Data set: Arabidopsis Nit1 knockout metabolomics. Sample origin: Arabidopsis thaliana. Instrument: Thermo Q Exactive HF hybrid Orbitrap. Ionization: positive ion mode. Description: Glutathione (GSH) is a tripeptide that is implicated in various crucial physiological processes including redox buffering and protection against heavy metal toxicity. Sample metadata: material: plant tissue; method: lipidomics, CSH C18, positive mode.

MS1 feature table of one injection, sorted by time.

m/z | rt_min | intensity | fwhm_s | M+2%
251.1856 | 0.48 | 6.2e5 | 2 | -
230.1754 | 0.48 | 5.9e5 | 2 | -
144.9823 | 0.48 | 4.2e5 | 52 | -
179.1068 | 0.48 | 3.3e5 | 3 | -
216.1596 | 0.48 | 3.2e5 | 3 | -
298.1651 | 0.48 | 2.8e5 | 5 | -
200.1647 | 0.49 | 6.6e5 | 2 | -
284.1858 | 0.49 | 6.5e5 | 4 | -
232.9284 | 0.49 | 3.4e5 | 12 | -
314.1961 | 0.49 | 2.7e5 | 4 | -
141.0005 | 0.49 | 2.8e6 | 23 | -
209.2014 | 0.49 | 2.4e6 | 2 | -
216.1958 | 0.49 | 1.6e6 | 2 | -
313.1914 | 0.49 | 5.0e5 | 2 | -
198.1490 | 0.49 | 3.1e5 | 4 | -
163.1329 | 0.50 | 1.8e6 | 10 | -
183.0782 | 0.50 | 8.3e5 | 1 | -
214.9174 | 0.50 | 7.0e5 | 12 | -
181.1224 | 0.50 | 6.8e5 | 3 | -
168.1021 | 0.50 | 6.1e5 | 2 | -
291.1957 | 0.50 | 4.0e5 | 2 | -
174.1854 | 0.50 | 3.4e5 | 2 | -
270.1704 | 0.50 | 3.0e5 | 4 | -
207.1593 | 0.51 | 3.0e6 | 2 | -
289.2487 | 0.51 | 1.2e6 | 2 | -
206.0671 | 0.51 | 9.1e5 | 2 | -
224.1858 | 0.51 | 7.2e5 | 2 | -
255.9443 | 0.51 | 5.7e5 | 13 | -
273.1852 | 0.51 | 3.4e5 | 2 | -
273.9548 | 0.51 | 3.0e5 | 9 | -
149.0235 | 0.52 | 2.5e6 | 4 | -
227.1278 | 0.52 | 5.8e5 | 2 | -
246.1703 | 0.52 | 3.4e5 | 2 | -
282.2044 | 0.52 | 3.4e5 | 2 | -
171.1493 | 0.52 | 2.2e6 | 2 | -
264.2325 | 0.52 | 5.8e5 | 2 | -
237.1485 | 0.52 | 5.2e5 | 3 | -
230.2118 | 0.52 | 4.6e5 | 2 | -
214.1797 | 0.52 | 3.3e5 | 3 | -
278.1601 | 0.52 | 3.2e5 | 2 | -
257.1287 | 0.53 | 5.0e5 | 2 | -
225.1962 | 0.54 | 3.8e5 | 2 | -
341.1575 | 0.54 | 3.0e5 | 2 | -
665.4055 | 0.56 | 8.6e5 | 3 | 11
282.9052 | 0.56 | 4.3e5 | 17 | -
292.2637 | 0.56 | 3.1e6 | 2 | -
266.1520 | 0.56 | 1.8e6 | 3 | -
173.1650 | 0.56 | 1.6e6 | 1 | -
211.1696 | 0.56 | 1.1e6 | 3 | -
193.1589 | 0.56 | 8.7e5 | 3 | -
219.1744 | 0.56 | 7.3e5 | 2 | -
407.2582 | 0.56 | 6.7e5 | 2 | -
175.1483 | 0.56 | 6.2e5 | 3 | -
187.1265 | 0.56 | 5.6e5 | 3 | -
233.1748 | 0.56 | 4.2e5 | 3 | -
272.2335 | 0.56 | 3.4e5 | 2 | -
292.1757 | 0.57 | 1.3e6 | 2 | -
283.1808 | 0.57 | 4.8e5 | 2 | -
299.2007 | 0.57 | 4.2e5 | 7 | -
215.1275 | 0.57 | 2.7e5 | 2 | -
201.0483 | 0.58 | 1.1e6 | 2 | -
256.0801 | 0.58 | 7.2e5 | 1 | -
321.2032 | 0.58 | 7.2e5 | 2 | -
263.1644 | 0.58 | 3.6e5 | 2 | -
340.2484 | 0.58 | 3.6e5 | 3 | -
291.1956 | 0.59 | 1.6e6 | 4 | -
481.2776 | 0.59 | 5.4e5 | 2 | -
441.2850 | 0.59 | 3.1e5 | 2 | -
336.2534 | 0.59 | 2.9e5 | 3 | -
279.0936 | 0.60 | 1.1e6 | 2 | -
307.2059 | 0.60 | 4.0e5 | 2 | -
272.2223 | 0.60 | 3.1e5 | 2 | -
181.1224 | 0.60 | 7.3e5 | 2 | -
192.1385 | 0.61 | 1.1e6 | 2 | -
191.1644 | 0.62 | 3.2e5 | 2 | -
415.2118 | 0.63 | 5.6e5 | 2 | -
343.2957 | 0.63 | 4.5e5 | 1 | -
460.2701 | 0.63 | 4.3e5 | 2 | -
245.1384 | 0.63 | 3.1e5 | 2 | -
432.2385 | 0.63 | 3.1e5 | 2 | -
177.0548 | 0.63 | 1.7e6 | 2 | -
223.0967 | 0.63 | 1.3e6 | 2 | -
214.0742 | 0.63 | 4.2e5 | 9 | -
317.2114 | 0.63 | 3.8e5 | 4 | -
245.0788 | 0.63 | 3.7e5 | 1 | -
152.9472 | 0.63 | 3.4e5 | 43 | -
329.0054 | 0.64 | 4.6e5 | 2 | -
225.1963 | 0.65 | 2.5e6 | 2 | -
257.1902 | 0.65 | 2.1e6 | 2 | -
340.2486 | 0.65 | 1.9e6 | 2 | -
368.2798 | 0.65 | 7.3e5 | 2 | -
158.1540 | 0.65 | 6.5e5 | 2 | -
345.2041 | 0.65 | 5.3e5 | 2 | -
327.0083 | 0.65 | 5.0e5 | 2 | -
1049.3261 | 0.66 | 1.8e6 | 2 | -
1049.0758 | 0.66 | 1.5e6 | 2 | -
1049.8272 | 0.66 | 9.4e5 | 3 | -
125.9864 | 0.66 | 7.2e5 | 15 | -
1048.8246 | 0.66 | 6.6e5 | 2 | -
194.1173 | 0.66 | 2.8e5 | 126 | -
